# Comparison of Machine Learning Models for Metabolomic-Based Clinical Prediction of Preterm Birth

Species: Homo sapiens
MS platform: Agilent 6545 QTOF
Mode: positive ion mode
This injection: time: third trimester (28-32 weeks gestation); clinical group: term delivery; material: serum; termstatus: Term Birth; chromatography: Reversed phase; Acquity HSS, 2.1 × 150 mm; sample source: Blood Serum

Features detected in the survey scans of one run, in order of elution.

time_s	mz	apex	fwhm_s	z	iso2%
114	159.964	2.8e2	2	-	-
114	90.091	4.5e2	10	-	-
115	87.019	3.6e2	4	-	-
115	124.991	3.1e2	4	-	-
115	139.034	6.5e2	6	-	-
115	231.017	4.6e2	4	-	-
115	224.127	2.8e2	3	-	-
116	185.012	3.7e2	4	-	-
116	167.001	3.5e2	3	-	-
117	189.013	5.9e2	5	-	-
117	88.932	3.3e2	21	-	-
117	183.063	4.4e2	4	-	-
117	244.994	2.8e2	5	-	-
119	101.115	3.0e2	3	-	-
119	174.112	2.9e2	4	-	-
120	77.513	2.4e2	2	-	-
120	199.058	1.2e3	6	-	-
120	276.143	5.1e2	5	-	-
120	316.136	1.1e3	5	-	-
120	144.048	6.5e2	5	-	-
120	166.554	3.5e2	4	-	-
122	142.961	4.0e2	22	-	-
122	215.089	2.6e2	6	-	-
122	114.966	3.1e2	10	-	-
123	56.964	3.4e2	4	-	-
124	77.513	3.5e2	2	-	-
124	189.043	8.9e2	4	-	-
124	167.056	5.5e2	6	-	-
125	227.052	4.0e2	4	-	-
125	98.984	3.6e2	10	-	-
125	158.002	7.5e2	159	-	-
125	80.993	7.0e2	120	-	-
126	187.094	1.0e3	5	-	-
128	959.961	3.3e2	8	-	-
128	191.079	7.4e2	5	-	-
128	90.008	1.2e3	273	-	-
128	101.060	3.8e2	2	-	-
129	114.966	2.9e2	6	-	-
129	107.966	4.2e2	25	-	-
130	122.019	7.1e2	165	-	-
130	63.003	4.4e2	21	-	-
130	305.085	5.7e2	10	-	-
130	214.917	4.0e2	43	-	-
130	112.990	3.2e2	5	-	-
131	139.036	2.8e2	4	-	-
131	204.123	4.8e2	4	-	-
132	155.001	6.4e2	5	-	-
132	99.044	3.7e2	4	-	-
132	157.047	1.2e3	4	-	-
132	156.966	2.7e2	3	-	-
133	98.518	6.2e2	5	-	-
133	169.047	4.2e2	4	-	-
133	108.988	3.7e2	5	-	-
133	142.962	2.8e2	3	-	-
133	91.006	3.9e2	13	-	-
134	171.063	9.5e2	7	-	-
134	99.003	7.4e2	141	-	-
134	110.009	5.2e2	145	-	-
134	112.990	4.1e2	3	-	-
134	119.960	3.0e2	2	-	-
136	154.084	3.1e2	2	-	-
136	306.150	3.2e2	3	-	-
136	198.989	3.1e2	6	-	-
137	78.997	9.3e2	141	-	-
137	98.984	4.0e2	6	-	-
137	156.966	3.3e2	5	-	-
137	323.156	3.1e2	5	-	-
137	114.966	2.9e2	6	-	-
138	119.960	2.5e2	2	-	-
138	100.998	3.9e2	65	-	-
139	108.988	3.2e2	2	-	-
139	199.107	3.2e2	6	-	-
139	159.964	2.4e2	3	-	-
139	221.089	5.9e2	8	-	-
139	203.053	4.3e2	3	-	-
139	138.091	6.1e2	7	-	-
140	142.961	2.8e2	5	-	-
140	323.156	2.6e2	2	-	-
141	198.989	3.2e2	4	-	-
141	112.990	3.0e2	5	-	-
141	164.032	5.1e2	5	-	-
141	229.104	2.9e2	3	-	-
141	100.112	2.7e2	2	-	-
142	202.144	7.2e2	6	-	-
142	169.047	3.3e2	4	-	-
142	70.513	3.2e2	5	-	-
143	195.082	5.7e2	13	-	-
143	63.003	3.8e2	13	-	-
143	137.019	3.2e2	8	-	-
143	243.083	6.6e2	6	-	-
143	227.186	4.3e2	6	-	-
144	102.970	1.1e3	184	-	-
144	225.123	3.5e2	5	-	-
145	88.952	3.7e2	8	-	-
145	111.091	1.1e3	4	-	-
145	209.092	1.0e3	5	-	-
145	98.984	3.3e2	7	-	-
145	192.065	2.7e2	2	-	-
145	136.075	3.5e2	5	-	-
146	91.007	3.6e2	4	-	-
